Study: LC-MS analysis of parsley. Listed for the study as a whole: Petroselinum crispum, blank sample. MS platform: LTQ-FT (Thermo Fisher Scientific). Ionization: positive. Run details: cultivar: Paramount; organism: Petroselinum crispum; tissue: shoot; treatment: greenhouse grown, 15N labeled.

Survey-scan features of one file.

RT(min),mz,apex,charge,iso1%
39.45,521.2020,4.2e4,-,-
39.45,232.3920,4.1e4,3,28
39.45,714.1880,2.6e4,1,38
39.45,348.5861,2.4e4,2,27
39.49,556.2391,3.7e4,1,30
39.49,422.2022,2.6e4,1,18
39.49,129.0684,2.4e4,-,-
39.56,859.2145,6.9e4,1,50
39.56,404.2280,6.8e4,1,17
39.56,813.2095,4.1e4,1,28
39.56,535.2648,3.4e4,1,28
39.56,562.2711,3.1e4,-,-
39.56,650.0474,2.7e4,-,-
39.59,193.6003,8.4e4,2,14
39.59,790.4228,7.7e4,1,35
39.59,129.0686,5.8e4,3,13
39.59,425.1573,5.3e4,1,25
39.59,435.1629,5.1e4,-,-
39.59,432.2595,4.3e4,1,21
39.59,613.2494,3.6e4,1,26
39.59,369.1910,3.2e4,1,26
39.59,648.2866,3.1e4,1,33
39.62,631.2604,4.5e4,1,29
39.62,786.4127,4.1e4,1,32
39.62,607.3128,3.8e4,1,23
39.62,519.2439,3.2e4,-,-
39.62,442.2648,3.1e4,-,-
39.62,485.1916,2.4e4,-,-
39.66,463.2175,1.2e5,1,23
39.66,509.2230,1.2e5,1,24
39.66,866.4389,4.9e4,1,46
39.66,193.6019,4.5e4,-,-
39.66,339.0923,3.3e4,-,-
39.69,681.1667,5.5e4,1,40
39.69,445.2068,3.1e4,1,23
39.72,550.3437,1.0e5,1,22
39.72,550.1769,8.8e4,1,21
39.72,479.2125,5.1e4,-,-
39.72,625.1768,4.1e4,1,24
39.72,183.0860,2.4e4,-,-
39.75,339.1832,8.4e4,-,-
39.75,689.2817,5.2e4,1,22
39.75,501.1736,4.5e4,1,21
39.75,615.3043,3.4e4,1,27
39.75,465.2333,3.0e4,-,-
39.75,565.1191,2.4e4,1,28
39.78,187.1109,4.6e4,-,-
39.78,425.0927,3.5e4,1,19
39.78,549.1240,3.3e4,1,28
39.81,496.2391,3.5e4,1,32
39.81,581.6458,3.4e4,-,-
39.81,650.0714,3.2e4,-,-
39.81,613.9574,2.5e4,-,-
39.84,187.1099,6.1e4,-,-
39.84,499.2388,3.5e4,-,-
39.84,124.7415,3.4e4,-,-
39.90,379.1759,3.7e4,1,12
39.90,581.6247,3.0e4,-,-
39.90,478.2284,3.0e4,1,23
39.92,446.2515,3.8e4,-,-
39.92,526.2258,2.6e4,-,-
39.92,183.0863,2.4e4,-,-
39.95,474.2909,1.0e5,1,27
39.95,223.1294,4.4e4,-,-
39.95,714.2609,4.0e4,1,31
39.95,536.1798,2.6e4,-,-
39.98,679.2235,1.1e5,1,32
39.98,581.6345,3.0e4,-,-
39.98,202.7867,2.4e4,-,-
40.01,314.2174,7.5e4,1,13
40.01,429.2695,5.2e4,1,26
40.01,591.3227,4.1e4,1,30
40.01,304.1738,3.0e4,-,-
40.01,183.0862,2.6e4,-,-
40.05,629.2785,1.1e5,1,29
40.05,636.3806,5.0e4,1,32
40.05,297.1908,2.8e4,-,-
40.05,650.0617,2.7e4,-,-
40.05,770.4382,2.4e4,1,22
40.08,571.2237,2.7e4,-,-
40.11,352.1602,5.3e4,-,-
40.11,441.2331,3.9e4,1,29
40.11,463.1872,3.6e4,2,38
40.11,729.1777,3.2e4,-,-
40.11,565.1190,2.9e4,1,42
40.15,406.2436,8.3e4,1,18
40.15,522.2183,7.7e4,1,27
40.15,341.0997,2.5e4,1,23
40.15,681.1665,2.5e4,1,37
40.18,485.1292,3.7e4,1,24
40.18,449.2800,3.3e4,1,18
40.18,183.0860,2.8e4,-,-
40.22,682.3857,4.9e4,1,33
40.22,631.2599,3.4e4,1,31
40.22,517.2282,2.7e4,1,27
40.22,528.2652,2.6e4,-,-
40.22,431.1547,2.6e4,-,-
40.25,526.2282,5.5e4,1,23
40.28,491.1911,1.2e5,1,28
40.28,465.2332,9.7e4,1,22
